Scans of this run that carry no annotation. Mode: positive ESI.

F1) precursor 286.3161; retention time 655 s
1) 284.292 = 999
2) 220.934 = 873
3) 261.887 = 515
4) 284.327 = 494
5) 268.269 = 484
6) 267.263 = 442
7) 245.879 = 389
8) 156.892 = 378
9) 223.935 = 378
10) 227.093 = 378

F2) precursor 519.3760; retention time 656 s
1) 270.318 = 999
2) 517.381 = 540
3) 407.240 = 523
4) 517.423 = 352
5) 516.507 = 347
6) 100.073 = 341
7) 516.403 = 335
8) 436.752 = 329
9) 408.291 = 323
10) 317.916 = 311
11) 517.793 = 311
12) 208.112 = 306
13) 473.828 = 306
14) 475.350 = 306

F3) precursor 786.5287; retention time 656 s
1) 730.532 = 999
2) 279.088 = 976
3) 726.485 = 668
4) 729.530 = 656
5) 346.165 = 639
6) 318.174 = 558
7) 254.157 = 500
8) 615.366 = 494
9) 505.280 = 476
10) 300.159 = 459
11) 297.092 = 447
12) 301.165 = 436
13) 671.440 = 436
14) 207.104 = 424

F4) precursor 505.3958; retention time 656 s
1) 503.539 = 999
2) 320.867 = 871
3) 256.293 = 833
4) 388.853 = 794
5) 247.132 = 717
6) 366.917 = 627
7) 444.147 = 627
8) 225.104 = 615
9) 405.330 = 589
10) 226.968 = 576
11) 232.122 = 576
12) 302.179 = 576
13) 390.255 = 576
14) 405.386 = 576

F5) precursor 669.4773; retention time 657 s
1) 158.962 = 999
2) 226.952 = 799
3) 430.914 = 644
4) 640.435 = 599
5) 362.926 = 577
6) 667.514 = 541
7) 666.500 = 503
8) 283.269 = 452
9) 602.434 = 444
10) 339.190 = 422
11) 474.392 = 415
12) 197.082 = 407
13) 627.434 = 407
14) 415.231 = 385

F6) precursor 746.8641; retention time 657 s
1) 709.381 = 999
2) 710.383 = 394
3) 711.379 = 139
4) 226.950 = 130
5) 494.561 = 51
6) 693.347 = 48
7) 305.919 = 46
8) 419.218 = 46
9) 495.570 = 44
10) 744.441 = 43
11) 677.452 = 43
12) 624.055 = 42
13) 654.330 = 41
14) 709.211 = 41

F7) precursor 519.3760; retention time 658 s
1) 407.242 = 999
2) 517.381 = 697
3) 517.432 = 423
4) 420.351 = 405
5) 453.163 = 330
6) 231.147 = 321
7) 295.122 = 311
8) 495.049 = 284
9) 459.767 = 270
10) 105.072 = 265
11) 270.317 = 260
12) 249.107 = 256
13) 251.158 = 251
14) 249.157 = 242

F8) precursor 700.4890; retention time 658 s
1) 226.953 = 999
2) 430.913 = 637
3) 697.438 = 621
4) 528.335 = 539
5) 640.461 = 429
6) 571.360 = 417
7) 274.142 = 378
8) 698.440 = 362
9) 256.131 = 332
10) 669.969 = 311
11) 302.138 = 298
12) 588.352 = 268
13) 495.567 = 256
14) 698.475 = 256

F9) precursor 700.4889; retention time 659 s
1) 430.914 = 999
2) 226.954 = 722
3) 320.150 = 608
4) 302.133 = 471
5) 228.139 = 468
6) 498.897 = 465
7) 528.327 = 465
8) 158.965 = 445
9) 697.446 = 365
10) 256.133 = 351
11) 362.925 = 328
12) 416.202 = 328
13) 640.453 = 291
14) 698.480 = 271

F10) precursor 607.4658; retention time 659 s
1) 607.457 = 999
2) 605.404 = 673
3) 493.276 = 186
4) 463.345 = 180
5) 472.917 = 176
6) 225.075 = 165
7) 349.271 = 148
8) 393.262 = 136
9) 336.924 = 121
10) 164.049 = 118
11) 363.259 = 114
12) 138.028 = 108
13) 604.586 = 100
14) 519.351 = 99

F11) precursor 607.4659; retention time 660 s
1) 605.399 = 999
2) 394.261 = 198
3) 207.057 = 168
4) 179.067 = 158
5) 249.147 = 158
6) 404.917 = 143
7) 225.078 = 132
8) 393.264 = 130
9) 214.156 = 128
10) 245.205 = 126
11) 604.474 = 124
12) 168.069 = 115
13) 336.264 = 115
14) 409.291 = 115

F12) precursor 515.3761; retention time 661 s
1) 226.948 = 999
2) 203.103 = 801
3) 249.149 = 679
4) 513.357 = 496
5) 235.132 = 458
6) 512.480 = 442
7) 367.255 = 435
8) 333.246 = 397
9) 512.802 = 397
10) 230.113 = 381
11) 407.236 = 381
12) 109.070 = 374
13) 488.341 = 366
14) 204.117 = 359

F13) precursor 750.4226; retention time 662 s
1) 709.380 = 999
2) 711.379 = 451
3) 710.383 = 435
4) 712.383 = 210
5) 713.383 = 41
6) 693.347 = 38
7) 746.844 = 37
8) 747.845 = 35
9) 694.354 = 30

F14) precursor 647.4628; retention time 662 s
1) 335.218 = 999
2) 645.425 = 970
3) 226.951 = 873
4) 423.201 = 834
5) 577.452 = 815
6) 536.345 = 795
7) 430.908 = 718
8) 535.325 = 679
9) 263.158 = 591
10) 235.142 = 582
11) 275.165 = 572
12) 424.185 = 572
13) 337.235 = 562
14) 446.068 = 524

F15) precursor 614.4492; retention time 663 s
1) 614.441 = 999
2) 611.918 = 367
3) 498.309 = 252
4) 611.417 = 205
5) 503.316 = 200
6) 499.314 = 156
7) 502.310 = 117
8) 316.124 = 98
9) 390.188 = 90
10) 551.028 = 83
11) 500.308 = 79
12) 449.529 = 78
13) 610.735 = 75
14) 584.346 = 74

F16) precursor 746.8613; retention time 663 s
1) 709.379 = 999
2) 710.381 = 365
3) 711.378 = 117
4) 693.348 = 31
5) 694.353 = 31

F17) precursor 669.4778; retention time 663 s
1) 226.948 = 999
2) 509.314 = 803
3) 666.959 = 692
4) 667.412 = 632
5) 311.295 = 598
6) 666.449 = 589
7) 158.965 = 581
8) 214.162 = 555
9) 610.913 = 546
10) 251.142 = 521
11) 362.927 = 521
12) 403.228 = 470
13) 659.474 = 470
14) 301.204 = 453

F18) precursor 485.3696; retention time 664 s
1) 483.549 = 999
2) 482.553 = 614
3) 483.467 = 511
4) 443.329 = 504
5) 437.176 = 488
6) 436.755 = 472
7) 383.156 = 441
8) 445.399 = 433
9) 196.113 = 409
10) 160.955 = 401
11) 350.890 = 401
12) 416.285 = 401
13) 285.011 = 386
14) 208.835 = 370

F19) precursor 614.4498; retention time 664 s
1) 611.422 = 999
2) 498.311 = 849
3) 499.310 = 592
4) 611.921 = 538
5) 502.314 = 457
6) 390.195 = 396
7) 612.416 = 396
8) 503.316 = 303
9) 582.396 = 280
10) 485.354 = 273
11) 391.190 = 269
12) 425.338 = 261
13) 504.322 = 242
14) 309.062 = 238

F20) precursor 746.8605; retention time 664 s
1) 709.380 = 999
2) 710.382 = 306
3) 711.380 = 204
4) 693.351 = 41
5) 226.954 = 32

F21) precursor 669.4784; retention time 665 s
1) 226.952 = 999
2) 667.400 = 443
3) 667.483 = 434
4) 158.966 = 355
5) 627.439 = 311
6) 625.412 = 285
7) 626.428 = 280
8) 262.937 = 276
9) 430.914 = 250
10) 626.486 = 245
11) 446.333 = 237
12) 634.399 = 237
13) 609.540 = 228
14) 233.172 = 219

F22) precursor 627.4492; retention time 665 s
1) 625.368 = 999
2) 624.419 = 873
3) 226.954 = 850
4) 514.297 = 700
5) 625.434 = 669
6) 158.964 = 590
7) 311.298 = 551
8) 424.899 = 551
9) 354.915 = 472
10) 624.626 = 472
11) 624.670 = 464
12) 187.119 = 448
13) 126.061 = 441
14) 482.319 = 433

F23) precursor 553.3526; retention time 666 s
1) 497.279 = 999
2) 498.280 = 320
3) 550.630 = 109
4) 499.283 = 63
5) 441.214 = 59
6) 551.635 = 55
7) 551.357 = 45
8) 515.285 = 30

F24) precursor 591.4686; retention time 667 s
1) 497.276 = 999
2) 441.216 = 262
3) 498.284 = 206
4) 589.378 = 166
5) 553.340 = 157
6) 589.446 = 151
7) 252.875 = 132
8) 385.152 = 110
9) 554.348 = 109
10) 588.414 = 97
11) 292.197 = 81
12) 388.845 = 80
13) 226.951 = 79
14) 494.551 = 73

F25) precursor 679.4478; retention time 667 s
1) 146.117 = 999
2) 147.120 = 895
3) 677.430 = 888
4) 614.438 = 638
5) 675.456 = 555
6) 263.166 = 444
7) 226.949 = 430
8) 660.020 = 409
9) 615.456 = 402
10) 211.066 = 395
11) 201.963 = 388
12) 219.105 = 382
13) 153.092 = 361
14) 438.524 = 361

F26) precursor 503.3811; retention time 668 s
1) 501.339 = 999
2) 500.518 = 610
3) 501.371 = 517
4) 501.432 = 407
5) 320.866 = 366
6) 184.889 = 343
7) 300.007 = 314
8) 435.389 = 296
9) 229.969 = 285
10) 483.189 = 279
11) 182.897 = 273
12) 462.399 = 273
13) 166.176 = 267
14) 364.846 = 267

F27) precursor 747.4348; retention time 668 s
1) 709.380 = 999
2) 710.383 = 317
3) 711.380 = 231
4) 693.347 = 30

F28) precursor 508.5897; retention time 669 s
1) 506.563 = 999
2) 505.421 = 709
3) 409.272 = 645
4) 439.152 = 532
5) 175.154 = 476
6) 273.205 = 476
7) 359.070 = 476
8) 505.542 = 435
9) 289.019 = 419
10) 236.135 = 403
11) 237.194 = 395
12) 229.110 = 387
13) 284.347 = 387
14) 388.103 = 387

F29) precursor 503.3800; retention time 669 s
1) 501.343 = 999
2) 500.515 = 666
3) 184.891 = 495
4) 501.521 = 433
5) 252.877 = 390
6) 320.863 = 314
7) 500.358 = 314
8) 460.435 = 266
9) 177.057 = 257
10) 467.775 = 257
11) 445.359 = 243
12) 300.986 = 228
13) 414.971 = 224
14) 437.238 = 219

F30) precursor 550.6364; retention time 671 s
1) 497.279 = 999
2) 498.282 = 408
3) 464.519 = 340
4) 547.397 = 329
5) 362.939 = 293
6) 513.320 = 293
7) 135.123 = 288
8) 485.120 = 283
9) 249.150 = 277
10) 236.991 = 256
11) 441.215 = 256
12) 289.889 = 251
13) 548.836 = 251
14) 397.091 = 246

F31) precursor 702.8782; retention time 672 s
1) 226.951 = 999
2) 158.966 = 514
3) 498.903 = 371
4) 430.914 = 361
5) 700.470 = 276
6) 228.954 = 259
7) 669.964 = 224
8) 495.557 = 201
9) 289.104 = 189
10) 362.929 = 180
11) 563.456 = 178
12) 699.236 = 170
13) 477.258 = 164
14) 699.498 = 160

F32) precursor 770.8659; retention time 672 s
1) 226.953 = 999
2) 498.901 = 367
3) 362.921 = 326
4) 158.965 = 260
5) 474.076 = 244
6) 430.914 = 223
7) 473.072 = 223
8) 566.885 = 182
9) 345.162 = 165
10) 360.951 = 140
11) 236.095 = 118
12) 525.836 = 116
13) 243.944 = 114
14) 289.114 = 111

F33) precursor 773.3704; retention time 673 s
1) 226.950 = 999
2) 473.071 = 850
3) 417.010 = 638
4) 771.477 = 554
5) 147.115 = 445
6) 418.007 = 435
7) 474.074 = 435
8) 289.097 = 376
9) 549.100 = 366
10) 634.873 = 356
11) 345.175 = 331
12) 430.915 = 331
13) 149.097 = 307
14) 227.952 = 292

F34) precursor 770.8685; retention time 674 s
1) 226.951 = 999
2) 473.071 = 487
3) 417.010 = 347
4) 498.900 = 340
5) 345.160 = 270
6) 362.929 = 257
7) 158.965 = 230
8) 430.912 = 213
9) 634.867 = 164
10) 767.533 = 149
11) 335.213 = 136
12) 441.281 = 134
13) 261.076 = 128
14) 546.419 = 128

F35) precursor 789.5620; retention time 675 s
1) 279.089 = 999
2) 226.952 = 761
3) 709.380 = 719
4) 729.521 = 655
5) 233.081 = 645
6) 251.091 = 634
7) 786.576 = 618
8) 710.382 = 597
9) 261.075 = 581
10) 730.537 = 571
11) 711.378 = 518
12) 494.568 = 492
13) 235.100 = 402
14) 787.577 = 381

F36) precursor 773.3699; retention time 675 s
1) 226.951 = 999
2) 362.928 = 370
3) 473.078 = 346
4) 498.899 = 307
5) 430.913 = 295
6) 158.962 = 259
7) 417.011 = 247
8) 566.887 = 194
9) 345.160 = 154
10) 460.309 = 116
11) 600.639 = 108
12) 771.489 = 106
13) 147.117 = 104
14) 503.383 = 101

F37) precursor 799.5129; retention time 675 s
1) 226.951 = 999
2) 430.909 = 590
3) 796.663 = 336
4) 732.647 = 332
5) 362.924 = 285
6) 388.846 = 274
7) 448.274 = 262
8) 797.481 = 247
9) 795.826 = 228
10) 660.797 = 216
11) 325.071 = 212
12) 206.210 = 204
13) 497.357 = 204
14) 517.358 = 204

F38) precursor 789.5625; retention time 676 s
1) 709.379 = 999
2) 279.085 = 660
3) 729.526 = 402
4) 233.086 = 370
5) 786.593 = 370
6) 711.381 = 357
7) 787.534 = 355
8) 226.949 = 344
9) 261.075 = 339
10) 677.428 = 290
11) 710.392 = 250
12) 674.458 = 232
13) 235.092 = 227
14) 787.588 = 224

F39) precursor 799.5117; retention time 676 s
1) 226.952 = 999
2) 430.917 = 674
3) 617.367 = 650
4) 158.961 = 601
5) 498.904 = 405
6) 524.820 = 405
7) 776.502 = 374
8) 732.640 = 362
9) 321.012 = 355
10) 702.863 = 349
11) 237.120 = 319
12) 362.936 = 319
13) 661.879 = 319
14) 320.867 = 307

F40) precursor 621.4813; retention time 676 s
1) 547.396 = 999
2) 340.360 = 930
3) 226.952 = 909
4) 211.058 = 689
5) 407.279 = 660
6) 548.408 = 660
7) 408.275 = 610
8) 146.118 = 580
9) 282.313 = 580
10) 618.431 = 580
11) 379.246 = 560
12) 603.452 = 550
13) 426.283 = 540
14) 289.994 = 530

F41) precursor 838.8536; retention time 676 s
1) 226.951 = 999
2) 498.898 = 383
3) 566.888 = 353
4) 702.865 = 223
5) 770.841 = 193
6) 634.873 = 167
7) 430.914 = 157
8) 294.935 = 146
9) 498.927 = 136
10) 158.965 = 120
11) 362.930 = 110
12) 670.480 = 101
13) 684.702 = 96
14) 309.216 = 94

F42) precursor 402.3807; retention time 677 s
1) 150.091 = 999
2) 399.303 = 645
3) 265.970 = 480
4) 201.938 = 386
5) 400.321 = 378
6) 179.107 = 370
7) 166.087 = 354
8) 133.077 = 346
9) 283.017 = 346
10) 126.139 = 338
11) 354.361 = 330
12) 105.072 = 307
13) 132.079 = 291
14) 346.317 = 291

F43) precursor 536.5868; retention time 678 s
1) 284.293 = 999
2) 534.564 = 359
3) 469.367 = 327
4) 533.378 = 322
5) 283.894 = 295
6) 156.080 = 277
7) 253.176 = 273
8) 255.165 = 250
9) 339.211 = 250
10) 478.024 = 227
11) 494.317 = 222
12) 228.228 = 218
13) 271.193 = 218
14) 123.116 = 213

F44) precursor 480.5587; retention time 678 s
1) 254.286 = 999
2) 121.102 = 965
3) 302.081 = 965
4) 478.390 = 914
5) 440.990 = 898
6) 256.257 = 881
7) 270.315 = 813
8) 353.919 = 779
9) 371.159 = 762
10) 385.231 = 762
11) 174.104 = 745
12) 279.140 = 745
13) 356.762 = 745
14) 242.279 = 728

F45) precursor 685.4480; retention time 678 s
1) 621.468 = 999
2) 643.450 = 394
3) 407.273 = 193
4) 211.055 = 191
5) 622.473 = 134
6) 301.212 = 121
7) 365.228 = 121
8) 295.156 = 110
9) 682.461 = 105
10) 683.486 = 97
11) 148.125 = 96
12) 241.064 = 94
13) 683.428 = 94
14) 331.183 = 92

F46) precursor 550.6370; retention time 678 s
1) 497.280 = 999
2) 547.366 = 616
3) 548.414 = 552
4) 547.438 = 467
5) 428.235 = 432
6) 253.246 = 390
7) 354.162 = 390
8) 254.137 = 383
9) 548.326 = 383
10) 122.068 = 368
11) 284.226 = 368
12) 349.278 = 347
13) 495.574 = 347
14) 223.093 = 340

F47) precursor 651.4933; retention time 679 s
1) 519.365 = 999
2) 603.459 = 481
3) 520.365 = 471
4) 606.477 = 381
5) 651.485 = 352
6) 605.469 = 282
7) 207.102 = 172
8) 649.484 = 172
9) 649.442 = 147
10) 479.368 = 141
11) 235.127 = 135
12) 608.270 = 125
13) 347.251 = 121
14) 648.449 = 119

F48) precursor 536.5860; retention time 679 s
1) 284.301 = 999
2) 492.545 = 894
3) 469.371 = 855
4) 520.549 = 586
5) 382.242 = 567
6) 493.556 = 557
7) 534.836 = 519
8) 216.109 = 509
9) 455.111 = 509
10) 285.324 = 500
11) 99.083 = 490
12) 441.354 = 480
13) 200.037 = 471
14) 513.099 = 451

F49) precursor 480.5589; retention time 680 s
1) 478.489 = 999
2) 477.487 = 732
3) 477.309 = 692
4) 261.182 = 666
5) 441.301 = 640
6) 447.061 = 640
7) 450.492 = 612
8) 199.092 = 600
9) 293.168 = 600
10) 173.150 = 573
11) 256.267 = 573
12) 477.233 = 573
13) 243.936 = 560
14) 478.379 = 560

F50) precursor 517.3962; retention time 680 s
1) 515.353 = 999
2) 515.416 = 927
3) 298.276 = 857
4) 270.240 = 496
5) 514.534 = 483
6) 243.941 = 464
7) 477.377 = 444
8) 515.534 = 406
9) 226.953 = 393
10) 148.048 = 374
11) 515.856 = 354
12) 175.947 = 335
13) 473.832 = 335
14) 515.479 = 335

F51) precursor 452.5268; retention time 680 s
1) 449.365 = 999
2) 450.356 = 431
3) 450.476 = 333
4) 415.357 = 278
5) 228.273 = 273
6) 450.417 = 273
7) 255.131 = 246
8) 187.076 = 240
9) 243.287 = 235
10) 236.970 = 229
11) 209.103 = 224
12) 185.100 = 218
13) 450.235 = 218
14) 242.869 = 197

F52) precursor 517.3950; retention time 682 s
1) 517.388 = 999
2) 515.354 = 151
3) 514.532 = 94
4) 243.944 = 82
5) 354.137 = 67
6) 450.404 = 67
7) 226.956 = 65
8) 329.185 = 64
9) 413.170 = 64
10) 464.232 = 64
11) 184.892 = 62
12) 236.135 = 62
13) 271.249 = 62
14) 366.171 = 61

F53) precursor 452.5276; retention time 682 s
1) 449.359 = 999
2) 450.282 = 420
3) 328.236 = 375
4) 409.329 = 375
5) 275.117 = 350
6) 450.235 = 331
7) 291.269 = 325
8) 450.759 = 318
9) 330.710 = 306
10) 390.990 = 306
11) 413.259 = 306
12) 188.988 = 299
13) 303.713 = 293
14) 180.985 = 286

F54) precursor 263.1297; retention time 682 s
1) 261.131 = 999
2) 252.880 = 95
3) 235.148 = 90
4) 157.049 = 80
5) 165.091 = 77
6) 261.022 = 64
7) 261.186 = 64
8) 187.997 = 57
9) 242.872 = 52
10) 229.851 = 38

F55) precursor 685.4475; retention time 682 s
1) 621.470 = 999
2) 519.364 = 640
3) 523.328 = 195
4) 375.253 = 188
5) 622.476 = 162
6) 643.448 = 148
7) 524.330 = 127
8) 683.636 = 126
9) 683.423 = 122
10) 407.275 = 116
11) 229.076 = 110
12) 520.372 = 108
13) 247.085 = 101
14) 251.127 = 97

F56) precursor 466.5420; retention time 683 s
1) 464.525 = 999
2) 226.950 = 854
3) 352.802 = 718
4) 170.051 = 495
5) 96.095 = 475
6) 463.365 = 475
7) 463.774 = 475
8) 242.289 = 466
9) 338.150 = 466
10) 272.131 = 456
11) 423.335 = 456
12) 463.290 = 427
13) 392.317 = 417
14) 244.966 = 398

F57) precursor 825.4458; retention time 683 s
1) 226.952 = 999
2) 519.365 = 472
3) 621.466 = 446
4) 158.963 = 333
5) 821.539 = 285
6) 779.424 = 189
7) 622.469 = 185
8) 643.444 = 163
9) 822.542 = 163
10) 781.433 = 159
11) 89.099 = 148
12) 159.969 = 148
13) 347.156 = 133
14) 430.909 = 128

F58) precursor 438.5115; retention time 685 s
1) 435.384 = 999
2) 436.385 = 849
3) 371.166 = 500
4) 372.153 = 500
5) 214.255 = 305
6) 436.270 = 305
7) 155.073 = 277
8) 409.370 = 272
9) 382.320 = 266
10) 391.281 = 266
11) 145.076 = 255
12) 320.870 = 255
13) 226.961 = 250
14) 242.283 = 244

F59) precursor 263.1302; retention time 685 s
1) 261.132 = 999
2) 191.111 = 99
3) 261.257 = 85
4) 163.118 = 81
5) 149.130 = 79
6) 238.050 = 79
7) 242.872 = 73

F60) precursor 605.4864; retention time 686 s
1) 603.453 = 999
2) 226.947 = 116
3) 469.911 = 112
4) 602.443 = 104
5) 200.960 = 94
6) 498.888 = 91
7) 488.363 = 89
8) 603.539 = 88
9) 365.305 = 79
10) 179.144 = 73
11) 533.345 = 73
12) 419.266 = 71
13) 158.959 = 70
14) 547.964 = 68

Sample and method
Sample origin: Cyanobacteria
Acquired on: maXis
Preparation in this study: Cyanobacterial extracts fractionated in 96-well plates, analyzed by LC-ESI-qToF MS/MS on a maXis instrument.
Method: LC-ESI-qToF MS/MS, maXis
Title: Cyanobacteria
